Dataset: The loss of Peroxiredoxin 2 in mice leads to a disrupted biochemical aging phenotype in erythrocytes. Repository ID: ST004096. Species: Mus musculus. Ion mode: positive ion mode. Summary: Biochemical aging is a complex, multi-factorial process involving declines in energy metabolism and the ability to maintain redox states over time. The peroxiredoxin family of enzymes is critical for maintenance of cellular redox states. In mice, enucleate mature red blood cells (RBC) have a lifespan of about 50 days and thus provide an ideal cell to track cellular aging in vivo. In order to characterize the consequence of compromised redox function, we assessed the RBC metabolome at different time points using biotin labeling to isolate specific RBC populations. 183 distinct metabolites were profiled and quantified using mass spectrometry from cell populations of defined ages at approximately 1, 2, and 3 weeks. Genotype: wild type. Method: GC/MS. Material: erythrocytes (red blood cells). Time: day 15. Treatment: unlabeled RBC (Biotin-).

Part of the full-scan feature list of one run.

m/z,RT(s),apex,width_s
265.1,1067,1.5e5,4
221.3,1067,1.3e5,3
178.9,1067,6.2e4,2
295.1,1067,6.0e4,2
189.2,1067,6.5e4,2
205.4,1067,1.7e5,8
284.1,1067,6.0e4,4
343.1,1067,9.0e4,5
149.0,1067,7.5e4,4
210.1,1067,7.5e4,4
251.1,1067,6.8e4,2
278.9,1067,6.6e4,1
250.2,1067,5.8e4,3
266.4,1068,7.2e4,2
402.3,1068,6.3e4,1
324.4,1068,7.1e4,2
72.2,1069,1.6e5,2
269.1,1069,6.8e4,3
97.3,1069,6.2e4,1
134.1,1069,6.8e4,2
204.0,1069,6.8e4,3
177.0,1070,1.0e5,4
279.5,1070,5.8e4,4
204.4,1071,8.7e4,2
87.2,1071,6.5e4,1
119.3,1071,5.8e4,1
356.3,1071,6.8e4,1
355.5,1071,7.3e4,1
266.1,1071,7.1e4,3
223.1,1071,6.2e4,2
71.1,1071,6.2e4,2
145.6,1071,6.3e4,2
95.6,1072,1.0e5,2
96.9,1072,9.0e4,5
268.1,1072,6.6e4,6
95.1,1072,6.1e4,4
190.3,1072,6.0e4,2
82.2,1072,5.7e4,2
295.2,1072,5.7e4,1
430.3,1072,9.5e4,2
280.2,1072,9.1e4,2
77.0,1072,7.9e4,1
57.2,1072,6.6e4,2
251.1,1073,8.9e4,3
210.1,1073,7.1e4,3
72.2,1073,1.7e5,4
249.1,1073,6.5e4,6
414.9,1073,7.4e4,3
194.1,1073,6.2e4,1
87.2,1073,6.1e4,3
221.1,1074,1.5e5,2
148.1,1074,1.5e5,2
133.3,1074,1.3e5,1
324.6,1074,1.0e5,2
130.9,1074,8.1e4,4
163.1,1074,7.0e4,2
97.2,1074,5.7e4,5
280.2,1074,8.8e4,1
103.1,1074,6.1e4,1
146.2,1074,6.1e4,3
197.3,1074,5.8e4,1
203.3,1075,9.1e4,2
239.0,1075,6.0e4,2
284.1,1075,6.0e4,2
340.1,1075,7.2e4,3
56.3,1075,6.4e4,1
78.1,1076,7.2e4,3
116.8,1076,6.6e4,1
148.5,1076,6.6e4,1
162.7,1076,6.8e4,1
88.9,1076,6.2e4,2
221.3,1076,1.5e5,1
177.1,1076,1.2e5,3
278.3,1076,5.8e4,2
428.7,1076,8.6e4,3
87.1,1077,7.2e4,3
197.3,1077,6.5e4,2
95.6,1077,1.3e5,1
76.8,1078,7.7e4,2
196.7,1078,7.3e4,2
253.2,1078,6.4e4,3
205.5,1078,1.6e5,7
203.8,1078,7.2e4,1
268.0,1078,5.9e4,3
269.0,1078,6.6e4,2
339.7,1079,6.7e4,3
195.2,1079,7.1e4,1
401.1,1079,8.2e4,2
222.2,1079,6.2e4,1
134.2,1080,8.8e4,1
248.7,1080,7.0e4,1
119.1,1080,1.3e5,1
55.1,1080,7.1e4,2
149.2,1080,9.3e4,3
266.2,1080,8.1e4,2
355.4,1081,8.8e4,2
354.8,1081,9.5e4,2
132.7,1081,1.2e5,2
251.1,1081,9.2e4,1
148.9,1081,6.7e4,2
